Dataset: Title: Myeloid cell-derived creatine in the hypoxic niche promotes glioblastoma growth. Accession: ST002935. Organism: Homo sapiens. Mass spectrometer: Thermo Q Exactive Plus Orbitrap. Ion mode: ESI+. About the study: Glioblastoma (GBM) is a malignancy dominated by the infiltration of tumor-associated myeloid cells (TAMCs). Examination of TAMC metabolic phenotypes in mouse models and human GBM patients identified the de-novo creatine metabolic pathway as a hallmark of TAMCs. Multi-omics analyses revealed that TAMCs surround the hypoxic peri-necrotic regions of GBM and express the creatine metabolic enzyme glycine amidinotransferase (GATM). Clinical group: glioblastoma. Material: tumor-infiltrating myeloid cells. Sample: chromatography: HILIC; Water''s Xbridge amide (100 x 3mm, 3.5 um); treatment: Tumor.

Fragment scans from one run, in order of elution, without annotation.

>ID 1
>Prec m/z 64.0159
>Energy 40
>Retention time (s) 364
          peak_mz RelativeIntensity
===================================
          54.2466               100
          57.4108               100
          53.4990                91

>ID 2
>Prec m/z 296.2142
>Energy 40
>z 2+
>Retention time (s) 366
          peak_mz RelativeIntensity
===================================
         116.0706               100
          98.0963                80
         434.3112                62
         158.1174                58
          72.0808                58
         318.2274                30
         113.0596                28
          88.0756                27
         116.1070                22
         416.3012                22
          87.0440                21
          58.0654                17
         300.2159                15
          83.0493                11
          67.0542                11
          85.0647                11
         100.0755                10
         435.3143                10

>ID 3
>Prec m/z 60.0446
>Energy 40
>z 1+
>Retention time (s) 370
          peak_mz RelativeIntensity
===================================
          59.7045               100

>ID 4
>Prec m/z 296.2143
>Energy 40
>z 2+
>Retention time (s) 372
          peak_mz RelativeIntensity
===================================
         116.0705               100
          98.0964                71
         158.1174                60
          72.0808                58
         434.3112                52
         318.2270                30
          88.0756                26
          58.0654                23
         116.1068                22
         113.0596                21
         435.3137                19
          87.0440                19
         416.2995                17
         300.2177                15
          85.0646                12
          67.0542                10
         100.0755                 9
         114.0911                 9

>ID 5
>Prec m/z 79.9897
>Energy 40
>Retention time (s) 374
          peak_mz RelativeIntensity
===================================
          58.1221               100
          66.4288                95
          58.1428                94
          67.1894                91
          57.3756                76

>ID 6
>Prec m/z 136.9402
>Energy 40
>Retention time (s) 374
          peak_mz RelativeIntensity
===================================
         130.6543               100

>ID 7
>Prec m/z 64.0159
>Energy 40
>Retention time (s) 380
          peak_mz RelativeIntensity
===================================
          57.4298               100
          52.6355                94

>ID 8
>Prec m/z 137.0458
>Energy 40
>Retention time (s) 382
          peak_mz RelativeIntensity
===================================
         137.0458               100
          73.9364                 3

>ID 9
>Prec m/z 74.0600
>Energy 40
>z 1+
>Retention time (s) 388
          peak_mz RelativeIntensity
===================================
          58.0654               100

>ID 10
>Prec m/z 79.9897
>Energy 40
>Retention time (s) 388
          peak_mz RelativeIntensity
===================================
          77.5502               100
          59.2332                96
          66.1454                94

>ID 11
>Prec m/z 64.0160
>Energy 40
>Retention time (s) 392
          peak_mz RelativeIntensity
===================================
          57.0886               100
          51.3398                99

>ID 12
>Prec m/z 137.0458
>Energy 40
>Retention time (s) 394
          peak_mz RelativeIntensity
===================================
         137.0464               100
          80.0944                10

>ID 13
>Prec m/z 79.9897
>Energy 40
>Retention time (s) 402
          peak_mz RelativeIntensity
===================================
          77.0610               100
          56.4395                85
          53.5499                83
          62.0509                78

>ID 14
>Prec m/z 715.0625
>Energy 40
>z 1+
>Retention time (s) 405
          peak_mz RelativeIntensity
===================================
         179.0404               100
         177.0434                62
         181.0374                37
          88.0635                26
          71.0370                16
          90.0606                12
          73.0341                 7
         285.0473                 3
         105.0902                 2

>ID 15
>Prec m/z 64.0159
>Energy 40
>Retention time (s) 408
          peak_mz RelativeIntensity
===================================
          51.2990               100
          50.0626                91
          50.9392                82
          52.1446                80

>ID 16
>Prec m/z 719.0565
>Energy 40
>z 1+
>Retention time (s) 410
          peak_mz RelativeIntensity
===================================
         179.0405               100
         181.0375                92
         177.0435                31
          90.0606                25
          88.0635                22
         183.0346                20
          71.0370                14
          73.0341                12
         287.0436                 4
          76.0868                 3
         289.0413                 3
         107.0874                 2

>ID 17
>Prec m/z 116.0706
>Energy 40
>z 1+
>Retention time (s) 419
          peak_mz RelativeIntensity
===================================
          70.0651               100
         116.0705                30

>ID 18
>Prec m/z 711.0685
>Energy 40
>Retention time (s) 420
          peak_mz RelativeIntensity
===================================
         177.0434               100
         179.0405                72
          88.0635                30
          71.0371                17
         181.0372                 7
          90.0606                 6
         285.0467                 5
          73.0341                 4
         283.0496                 3
         105.0900                 2

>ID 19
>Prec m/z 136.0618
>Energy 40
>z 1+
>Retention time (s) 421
          peak_mz RelativeIntensity
===================================
         136.0618               100
         119.0352                 2

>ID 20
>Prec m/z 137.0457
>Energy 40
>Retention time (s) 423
          peak_mz RelativeIntensity
===================================
         137.0459               100
         132.9548                 7

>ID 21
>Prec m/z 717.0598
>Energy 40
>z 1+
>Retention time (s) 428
          peak_mz RelativeIntensity
===================================
         179.0405               100
         181.0375                58
         177.0435                39
          88.0635                24
          90.0606                15
          71.0371                13
          73.0340                 9
         183.0345                 9
         287.0434                 4
         105.0901                 2

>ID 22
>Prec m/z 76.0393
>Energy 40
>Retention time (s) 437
          peak_mz RelativeIntensity
===================================
          58.0655               100
          76.0393                23
          54.5861                19
          62.7663                17
          62.8290                17
          51.6736                17
          56.6542                16
          50.2920                15

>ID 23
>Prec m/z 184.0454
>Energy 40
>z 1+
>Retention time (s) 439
          peak_mz RelativeIntensity
===================================
         144.0321               100
          98.0601                56
         121.0167                52
         158.9675                42

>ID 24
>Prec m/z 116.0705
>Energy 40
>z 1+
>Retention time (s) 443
          peak_mz RelativeIntensity
===================================
          70.0652               100
         116.0706                35

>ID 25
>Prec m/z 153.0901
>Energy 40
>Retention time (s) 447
          peak_mz RelativeIntensity
===================================
          59.0606               100

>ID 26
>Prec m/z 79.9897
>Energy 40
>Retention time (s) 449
          peak_mz RelativeIntensity
===================================
          71.6217               100
          67.5153                77
          50.5045                76

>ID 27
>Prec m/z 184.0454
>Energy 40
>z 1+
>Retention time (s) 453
          peak_mz RelativeIntensity
===================================
         144.0326               100
          98.0599                39
         149.0703                33
         102.9682                31
         126.0916                31
         117.9753                30
          96.0684                28

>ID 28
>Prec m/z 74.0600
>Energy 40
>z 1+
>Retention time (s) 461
          peak_mz RelativeIntensity
===================================
          58.0654               100

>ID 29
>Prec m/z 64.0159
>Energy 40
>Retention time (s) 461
          peak_mz RelativeIntensity
===================================
          54.4824               100

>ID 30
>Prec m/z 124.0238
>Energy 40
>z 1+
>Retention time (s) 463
          peak_mz RelativeIntensity
===================================
         108.0444               100
          87.5915                21
          73.2862                20
          97.4523                20
          62.1311                19
         115.8852                19
          76.5494                19
          80.0836                19
          51.5837                18
         104.6544                18
         113.2913                17
          54.6434                17
          67.8698                16

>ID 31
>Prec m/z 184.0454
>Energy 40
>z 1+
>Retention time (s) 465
          peak_mz RelativeIntensity
===================================
         144.0322               100
         102.9680                78
         162.0427                57
         126.0904                35
         107.0601                34
          98.0602                32
         179.9596                31
          62.0791                26

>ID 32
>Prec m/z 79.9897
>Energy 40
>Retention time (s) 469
          peak_mz RelativeIntensity
===================================
          74.2503               100
          69.2939                99
          74.9223                95
          67.1163                91
          53.2095                86
          75.4177                86
          51.1675                83

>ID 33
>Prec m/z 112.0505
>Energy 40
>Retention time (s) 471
          peak_mz RelativeIntensity
===================================
         112.0505               100
          95.0239                 8
          95.0603                 7
          84.0809                 6

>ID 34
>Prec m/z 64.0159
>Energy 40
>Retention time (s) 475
          peak_mz RelativeIntensity
===================================
          54.2703               100
          57.6801                93
          52.6653                78

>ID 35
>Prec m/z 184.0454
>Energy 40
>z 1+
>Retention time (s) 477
          peak_mz RelativeIntensity
===================================
         144.0323               100
         102.9682                43
         149.0708                43
         126.0913                35
         120.0194                34
          98.0598                32
         102.0097                27

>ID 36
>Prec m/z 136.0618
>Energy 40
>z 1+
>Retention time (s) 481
          peak_mz RelativeIntensity
===================================
         136.0618               100
         119.0352                 2

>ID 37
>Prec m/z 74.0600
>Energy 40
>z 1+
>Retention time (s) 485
          peak_mz RelativeIntensity
===================================
          58.0654               100

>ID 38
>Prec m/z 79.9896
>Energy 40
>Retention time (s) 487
          peak_mz RelativeIntensity
===================================
          64.7922               100
          55.2655                96
          76.4409                88
          57.5831                87

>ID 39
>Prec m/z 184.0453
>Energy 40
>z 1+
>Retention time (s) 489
          peak_mz RelativeIntensity
===================================
         144.0322               100
         102.9678                91
         126.0917                70
         121.0166                67
         120.0196                54
          98.0598                45
         125.0706                37

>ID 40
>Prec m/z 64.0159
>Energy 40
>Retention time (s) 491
          peak_mz RelativeIntensity
===================================
          60.3784               100
          51.9391                91
          54.1454                85

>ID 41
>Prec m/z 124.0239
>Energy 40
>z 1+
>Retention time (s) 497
          peak_mz RelativeIntensity
===================================
         108.0444               100
         109.3883                22
          51.4454                14

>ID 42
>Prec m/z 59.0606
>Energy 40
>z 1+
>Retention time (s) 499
          peak_mz RelativeIntensity
===================================
          55.4777               100
          54.0250                89

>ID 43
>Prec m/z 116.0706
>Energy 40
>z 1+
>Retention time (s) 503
          peak_mz RelativeIntensity
===================================
          70.0652               100
         116.0706                29

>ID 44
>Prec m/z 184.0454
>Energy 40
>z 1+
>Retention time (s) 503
          peak_mz RelativeIntensity
===================================
         102.9679               100
         162.0428                94
         144.0321                85
         126.0912                62
         149.0705                48

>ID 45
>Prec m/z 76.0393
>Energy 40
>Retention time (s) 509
          peak_mz RelativeIntensity
===================================
          58.0654               100
          76.0390                31
          62.8625                15
          56.9520                14
          54.3972                13
          58.1127                12

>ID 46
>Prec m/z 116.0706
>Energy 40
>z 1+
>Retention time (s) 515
          peak_mz RelativeIntensity
===================================
          70.0651               100
         116.0705                27

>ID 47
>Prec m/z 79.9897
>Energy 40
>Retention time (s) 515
          peak_mz RelativeIntensity
===================================
          65.8854               100
          60.6981                89
          60.2832                89

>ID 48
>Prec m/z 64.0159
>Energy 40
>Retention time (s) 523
          peak_mz RelativeIntensity
===================================
          59.1245               100
          51.7262                91

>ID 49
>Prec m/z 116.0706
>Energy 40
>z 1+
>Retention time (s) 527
          peak_mz RelativeIntensity
===================================
          70.0651               100
         116.0705                30

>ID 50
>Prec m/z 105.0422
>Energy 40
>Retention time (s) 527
          peak_mz RelativeIntensity
===================================
          64.0158               100
          63.0335                30
          69.5409                30

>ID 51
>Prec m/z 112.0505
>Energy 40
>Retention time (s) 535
          peak_mz RelativeIntensity
===================================
         112.0505               100
          95.0241                11

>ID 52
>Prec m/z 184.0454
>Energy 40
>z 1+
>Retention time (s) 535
          peak_mz RelativeIntensity
===================================
         144.0318               100
         126.0916                84
          98.9595                51
          51.9919                41

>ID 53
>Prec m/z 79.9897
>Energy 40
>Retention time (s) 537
          peak_mz RelativeIntensity
===================================
          75.7715               100
          59.5561                87

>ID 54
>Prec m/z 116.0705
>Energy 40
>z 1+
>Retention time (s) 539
          peak_mz RelativeIntensity
===================================
          70.0652               100
         116.0706                29

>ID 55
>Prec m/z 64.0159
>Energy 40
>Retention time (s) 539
          peak_mz RelativeIntensity
===================================
          54.8909               100
          51.9620                99
          53.5134                90
          50.5927                88

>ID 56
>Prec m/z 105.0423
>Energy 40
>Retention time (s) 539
          peak_mz RelativeIntensity
===================================
          64.0157               100
          87.0158                38
          84.1127                37
          84.0922                37
          91.0942                36
          54.9439                31

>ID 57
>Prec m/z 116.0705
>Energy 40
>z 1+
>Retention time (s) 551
          peak_mz RelativeIntensity
===================================
          70.0652               100
         116.0705                31

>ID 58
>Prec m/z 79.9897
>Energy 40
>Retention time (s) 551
          peak_mz RelativeIntensity
===================================
          51.3194               100
          64.6481                95
          57.0642                91
          63.7763                90
          52.6382                88
          64.9828                87
          55.9903                84
          54.7930                82

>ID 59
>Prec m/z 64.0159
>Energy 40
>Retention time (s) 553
          peak_mz RelativeIntensity
===================================
          57.8622               100

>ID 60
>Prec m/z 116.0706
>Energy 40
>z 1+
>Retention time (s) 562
          peak_mz RelativeIntensity
===================================
          70.0652               100
         116.0706                31

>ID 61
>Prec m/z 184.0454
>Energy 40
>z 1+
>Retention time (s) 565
          peak_mz RelativeIntensity
===================================
         126.0918               100
         144.0323                76
         149.0704                68
         171.8845                58
         121.0761                50
          56.9024                48
          82.0411                48

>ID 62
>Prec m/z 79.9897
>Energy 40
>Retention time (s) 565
          peak_mz RelativeIntensity
===================================
          70.1916               100
          74.9495                95
          63.1890                94
          50.9157                81

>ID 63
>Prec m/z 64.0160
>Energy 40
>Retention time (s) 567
          peak_mz RelativeIntensity
===================================
          57.4026               100
          54.2355                90
          54.7704                88
          61.5638                86
          50.8530                85
          51.4638                81
          51.1642                81
          58.4576                78
          60.5337                78
          59.6072                78
          53.7229                75
          50.8426                74
          54.7041                74
          56.2474                73
          57.3028                73
          56.4183                73
          57.9085                68

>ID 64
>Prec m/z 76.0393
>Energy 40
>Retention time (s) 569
          peak_mz RelativeIntensity
===================================
          58.0654               100
          76.0395                22
          55.2551                16
          62.6998                15
          54.4345                14
          71.9021                14
          51.5282                13

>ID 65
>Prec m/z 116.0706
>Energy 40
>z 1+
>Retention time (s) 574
          peak_mz RelativeIntensity
===================================
          70.0652               100
         116.0706                29

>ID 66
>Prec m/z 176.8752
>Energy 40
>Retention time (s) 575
          peak_mz RelativeIntensity
===================================
         176.8753               100
         136.0619                 7
          78.9059                 2
          51.9168                 1

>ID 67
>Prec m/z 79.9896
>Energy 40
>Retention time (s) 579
          peak_mz RelativeIntensity
===================================
          71.5039               100
          74.6316                94
          66.0331                94
          75.7300                89
          64.9407                87
          59.6833                85
          69.9336                85
          58.2886                84
          51.3909                84
          63.8301                84
          64.8302                83
          59.4915                82
          75.6771                81
          53.1815                81
          71.1757                81
          55.8714                80
          52.0583                79
          70.5999                79

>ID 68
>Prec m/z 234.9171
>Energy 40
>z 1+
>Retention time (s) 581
          peak_mz RelativeIntensity
===================================
         136.9400               100
          70.4703                10
          81.3472                10
          85.8936                10
          69.9628                 9
          86.8459                 9

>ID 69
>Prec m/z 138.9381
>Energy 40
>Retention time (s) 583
          peak_mz RelativeIntensity
===================================
          94.9296               100
          69.0921                 7
          50.9938                 6
          61.0320                 6

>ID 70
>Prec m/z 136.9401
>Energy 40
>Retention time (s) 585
          peak_mz RelativeIntensity
===================================
          74.2199               100
         106.5155                90
          94.7409                90
          77.8750                85
          50.9631                74

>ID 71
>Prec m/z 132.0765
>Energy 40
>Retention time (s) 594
          peak_mz RelativeIntensity
===================================
          86.0963               100
          69.0699                 6

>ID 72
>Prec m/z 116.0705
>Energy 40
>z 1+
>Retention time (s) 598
          peak_mz RelativeIntensity
===================================
          70.0652               100
         116.0706                31

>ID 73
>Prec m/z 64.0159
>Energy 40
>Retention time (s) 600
          peak_mz RelativeIntensity
===================================
          54.4534               100
          53.6390                95
          53.3398                83

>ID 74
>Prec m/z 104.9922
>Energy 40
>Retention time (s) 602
          peak_mz RelativeIntensity
===================================
          64.0158               100
          86.7269                53
          53.2924                46
          50.7847                45
          62.6500                42
          55.9053                41
